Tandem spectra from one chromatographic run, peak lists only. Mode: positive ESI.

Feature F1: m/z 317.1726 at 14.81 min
mz,intensity
315.1898,4
317.1724,100

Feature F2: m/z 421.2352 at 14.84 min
mz,intensity
267.1363,24
421.2354,100

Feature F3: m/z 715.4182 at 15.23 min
mz,intensity
177.0897,5
192.1132,9
248.1384,5
273.1460,18
274.1530,23
302.1489,33
303.1519,6
355.1880,65
356.1915,15
381.2035,5
382.2111,100
383.2177,47
384.2201,8
715.4159,23

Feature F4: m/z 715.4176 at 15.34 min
mz,intensity
192.1123,8
248.1388,5
273.1462,23
274.1537,22
302.1483,30
303.1517,5
355.1879,82
356.1924,18
382.2111,100
383.2177,45
384.2211,9
715.4173,30

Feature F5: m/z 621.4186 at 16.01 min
mz,intensity
212.9154,4
225.9307,3
227.9265,6
228.9105,5
229.9213,4
245.9371,3
247.9338,6
248.9160,3
267.9417,3
621.4173,100

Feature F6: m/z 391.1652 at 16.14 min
mz,intensity
335.1023,24
391.1653,100

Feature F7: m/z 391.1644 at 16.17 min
mz,intensity
120.0577,3
335.1021,20
336.1054,3
391.1648,100

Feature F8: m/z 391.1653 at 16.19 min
mz,intensity
335.1022,22
336.1045,5
391.1645,100

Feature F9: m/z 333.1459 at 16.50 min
mz,intensity
91.0542,13
119.0492,53
120.0530,4
159.0411,3
175.1119,100
176.1150,12
333.1461,75

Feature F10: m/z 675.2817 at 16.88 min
mz,intensity
109.1013,4
207.0177,2
335.0660,3
375.2497,5
561.2109,3
603.1855,7
619.2184,4
633.3060,3
675.2809,100

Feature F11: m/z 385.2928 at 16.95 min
mz,intensity
383.3136,3
385.2929,100

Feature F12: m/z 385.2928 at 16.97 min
mz,intensity
383.3131,2
385.2925,100

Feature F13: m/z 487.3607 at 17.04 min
mz,intensity
485.2897,11
485.7921,5
487.3600,100

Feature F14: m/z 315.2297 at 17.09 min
mz,intensity
315.1628,16
315.2296,100

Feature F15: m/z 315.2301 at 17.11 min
mz,intensity
315.1633,24
315.2296,100

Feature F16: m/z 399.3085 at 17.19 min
mz,intensity
399.2713,16
399.3083,100

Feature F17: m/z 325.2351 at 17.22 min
mz,intensity
119.0500,45
137.0607,37
186.2208,42
191.1065,100
323.1985,50
323.2552,33
325.2356,49

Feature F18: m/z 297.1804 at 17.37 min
mz,intensity
109.1010,26
297.1801,100

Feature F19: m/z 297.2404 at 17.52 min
mz,intensity
109.1010,5
297.2402,100

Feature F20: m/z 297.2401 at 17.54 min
mz,intensity
297.2404,100

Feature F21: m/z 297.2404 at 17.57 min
mz,intensity
95.0854,1
297.2406,100

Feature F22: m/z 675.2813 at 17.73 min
mz,intensity
83.0491,1
109.1014,1
149.0961,1
181.0260,2
409.1750,1
675.2820,100

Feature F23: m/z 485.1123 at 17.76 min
mz,intensity
485.1121,100

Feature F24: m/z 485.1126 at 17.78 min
mz,intensity
485.1127,100

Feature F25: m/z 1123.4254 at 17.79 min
mz,intensity
455.1360,38
456.1385,4
549.1759,2
561.2137,5
605.2413,17
606.2416,5
633.3041,2
661.3026,100
662.3055,35
663.3082,5
675.2805,2

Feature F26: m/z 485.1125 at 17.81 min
mz,intensity
91.0544,1
144.1021,2
386.3065,4
485.1122,100

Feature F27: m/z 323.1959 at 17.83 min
mz,intensity
95.0857,3
323.1958,100

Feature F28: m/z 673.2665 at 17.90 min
mz,intensity
109.1014,8
149.0967,4
673.2664,100

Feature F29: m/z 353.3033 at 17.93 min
mz,intensity
353.3029,100

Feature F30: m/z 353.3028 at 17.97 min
mz,intensity
353.3028,100

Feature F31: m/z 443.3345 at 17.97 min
mz,intensity
443.3342,100

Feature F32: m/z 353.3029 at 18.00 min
mz,intensity
353.3026,100

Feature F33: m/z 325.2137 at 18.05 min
mz,intensity
323.1957,26
325.2145,100

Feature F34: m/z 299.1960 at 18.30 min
mz,intensity
69.0698,5
83.0854,5
220.2136,8
253.2527,5
272.2953,6
299.1958,100

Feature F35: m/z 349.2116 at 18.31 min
mz,intensity
123.0419,7
347.1942,4
347.2552,4
349.2119,100

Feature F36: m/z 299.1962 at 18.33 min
mz,intensity
88.0757,23
220.2152,5
272.2953,9
282.2785,5
299.1961,100

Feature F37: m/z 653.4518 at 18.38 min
mz,intensity
83.0489,2
349.2119,100
350.2151,26
351.2188,3
541.1752,5
597.2375,17
598.2410,5

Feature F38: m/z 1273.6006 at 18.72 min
mz,intensity
147.1169,6
239.0466,8
295.1090,3
337.0232,54
338.0265,6
393.0857,39
394.0892,6
469.1169,14
470.1199,3
525.1791,38
526.1825,10
581.2416,44
582.2449,15
583.2480,3
637.3046,100
638.3079,40
639.3110,8
1273.6011,13

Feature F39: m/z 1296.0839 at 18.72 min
mz,intensity
659.2867,100
659.7881,3
660.2901,37
661.2927,7
977.4364,21
977.9378,24
978.4397,15
978.9410,7
979.4412,2

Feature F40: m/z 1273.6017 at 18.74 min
mz,intensity
147.1168,7
239.0469,11
295.1094,4
337.0237,63
338.0273,8
393.0864,45
394.0898,7
469.1177,16
470.1210,4
525.1802,45
526.1837,12
581.2427,54
582.2463,17
583.2485,3
637.3056,100
638.3087,46
639.3118,10
1273.6030,16

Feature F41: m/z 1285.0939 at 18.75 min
mz,intensity
239.0472,6
337.0240,33
393.0864,25
394.0901,4
469.1178,10
525.1804,34
526.1833,9
581.2426,45
582.2463,15
637.3053,74
638.3088,26
639.3121,5
659.2874,100
660.2907,35
661.2940,8
1273.6038,16
1274.6068,13
1275.6097,5

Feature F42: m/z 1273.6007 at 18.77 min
mz,intensity
147.1169,6
239.0468,9
295.1094,3
337.0235,61
338.0268,7
393.0861,43
394.0895,7
469.1171,15
470.1205,4
525.1795,43
526.1829,12
581.2421,51
582.2453,16
583.2479,3
637.3049,100
638.3081,44
639.3110,9
1273.6016,15

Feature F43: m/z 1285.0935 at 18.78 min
mz,intensity
239.0463,5
337.0231,32
393.0857,27
394.0881,5
469.1167,10
525.1790,33
526.1821,9
581.2414,43
582.2451,14
637.3041,73
638.3077,27
639.3104,7
659.2859,100
660.2892,36
661.2917,8
1273.6007,15
1274.6045,13
1275.6058,5

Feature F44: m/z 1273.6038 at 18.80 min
mz,intensity
83.0492,2
147.1168,6
239.0468,8
295.1097,3
337.0236,51
338.0274,6
393.0860,37
394.0894,6
469.1172,13
470.1206,3
525.1797,37
526.1832,10
581.2423,43
582.2455,13
637.3049,100
638.3085,36
639.3113,8
1273.6022,11

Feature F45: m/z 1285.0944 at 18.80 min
mz,intensity
239.0467,5
337.0231,35
393.0858,25
394.0887,5
469.1168,10
525.1788,32
526.1820,9
581.2415,43
582.2448,14
637.3041,73
638.3075,26
639.3099,5
659.2859,100
660.2894,36
661.2926,8
1273.6002,16
1274.6038,13
1275.6055,5

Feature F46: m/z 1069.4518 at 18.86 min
mz,intensity
433.1537,100
434.1575,23
435.1595,4
659.2867,50
660.2896,15
661.2904,3

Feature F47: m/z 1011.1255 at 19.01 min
mz,intensity
681.4133,100
681.9157,6
682.4168,49
683.4199,11

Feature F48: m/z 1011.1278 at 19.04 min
mz,intensity
681.4128,100
681.9140,6
682.4160,46
683.4191,12

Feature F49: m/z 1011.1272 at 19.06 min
mz,intensity
681.4124,100
681.9141,7
682.4159,48
683.4191,11

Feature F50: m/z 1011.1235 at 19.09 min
mz,intensity
681.4136,100
681.9150,6
682.4172,46
683.4202,11

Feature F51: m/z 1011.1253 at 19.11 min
mz,intensity
681.4123,100
681.9136,6
682.4155,47
683.4189,10

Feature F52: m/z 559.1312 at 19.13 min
mz,intensity
559.1315,100

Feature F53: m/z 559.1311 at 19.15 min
mz,intensity
358.0672,1
559.1312,100

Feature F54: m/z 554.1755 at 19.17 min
mz,intensity
73.0467,41
191.0009,13
207.0325,58
208.0331,9
223.0639,67
224.0646,13
225.0432,32
248.9884,15
250.9675,11
265.0199,16
266.9994,28
281.0512,27
285.0095,10
299.0618,12
355.0701,100
356.0707,32
357.0682,16
371.1010,26

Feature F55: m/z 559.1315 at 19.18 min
mz,intensity
358.0675,1
559.1312,100

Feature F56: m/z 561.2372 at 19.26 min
mz,intensity
559.1317,14
561.2375,100

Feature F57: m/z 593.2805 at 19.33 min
mz,intensity
403.1921,15
404.1984,9
405.2072,10
417.1713,11
417.2077,18
418.2141,12
419.2231,21
431.1871,34
432.1928,20
433.2390,16
445.2028,41
446.2088,28
447.2168,18
459.2184,10
460.2253,12
461.2329,11
533.2560,11
593.2787,100

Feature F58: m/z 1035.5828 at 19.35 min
mz,intensity
431.1855,6
432.1924,5
433.2379,6
434.2446,5
445.2027,6
446.2094,7
447.2187,7
448.2210,4
460.2251,18
461.2323,19
462.2366,5
505.2235,15
506.2263,5
533.2546,21
534.2575,8
593.2759,100
594.2796,35
595.2821,7

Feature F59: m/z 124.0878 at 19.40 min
mz,intensity
122.0967,39
124.0873,100

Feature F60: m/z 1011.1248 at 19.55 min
mz,intensity
109.1015,2
681.4115,100
681.9117,2
682.4146,46
683.4178,12

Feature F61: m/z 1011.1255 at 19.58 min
mz,intensity
681.4114,100
682.4149,49
683.4180,11

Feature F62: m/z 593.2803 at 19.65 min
mz,intensity
403.1913,10
404.1974,6
417.1707,7
417.2071,12
418.2133,8
419.2224,12
431.1863,22
432.1919,12
433.2382,12
445.2021,28
446.2079,18
447.2159,11
459.2177,7
460.2247,9
461.2321,8
533.2552,29
534.2585,10
593.2767,100

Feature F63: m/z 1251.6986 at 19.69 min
mz,intensity
447.2175,3
460.2256,7
461.2325,9
462.2378,3
505.2237,4
533.2548,60
534.2582,23
535.2604,4
593.2761,100
594.2792,38
595.2815,8

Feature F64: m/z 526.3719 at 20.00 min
mz,intensity
368.3515,6
524.4653,3
526.3712,100

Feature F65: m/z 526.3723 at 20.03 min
mz,intensity
81.0697,4
102.0915,4
368.3523,13
524.4678,6
526.3715,100

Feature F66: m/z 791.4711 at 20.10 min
mz,intensity
391.3196,1
561.4501,1
562.4506,2
563.4624,3
789.4683,1
791.4707,100

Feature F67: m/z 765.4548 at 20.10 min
mz,intensity
79.0545,3
91.0541,4
93.0702,3
95.0855,3
105.0696,3
211.2065,5
285.2429,9
286.2462,3
311.2581,6
423.3440,4
489.2462,6
490.2489,3
511.2578,5
512.2618,3
517.2771,3
521.4546,3
733.6080,10
765.4548,100

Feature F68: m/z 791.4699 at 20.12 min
mz,intensity
391.3186,2
423.3462,1
561.4483,1
563.4639,2
791.4698,100

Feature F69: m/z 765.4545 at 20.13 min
mz,intensity
91.0553,4
211.2064,4
285.2414,11
311.2583,10
489.2470,7
511.2562,7
521.4546,4
733.6104,5
765.4548,100

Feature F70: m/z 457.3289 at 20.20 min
mz,intensity
455.3710,26
457.3293,100

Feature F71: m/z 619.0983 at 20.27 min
mz,intensity
619.0976,100
619.4373,6

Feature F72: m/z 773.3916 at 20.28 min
mz,intensity
90.9767,4
95.0856,5
226.9510,5
409.1747,17
447.2839,3
455.1354,10
661.3023,23
662.3036,7
733.6069,4
773.3906,100

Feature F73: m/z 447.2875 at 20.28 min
mz,intensity
445.3640,40
447.2861,100

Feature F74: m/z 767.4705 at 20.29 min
mz,intensity
113.0961,5
226.9518,6
285.2423,4
311.2949,3
368.3510,4
733.6063,12
734.6091,4
767.4699,100

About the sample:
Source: Pseudo-nitzschia multistriata
MS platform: Bruker Daltonics maXis series
Medium: artificial sea water
Material: cell pellet endo-metabolites
Data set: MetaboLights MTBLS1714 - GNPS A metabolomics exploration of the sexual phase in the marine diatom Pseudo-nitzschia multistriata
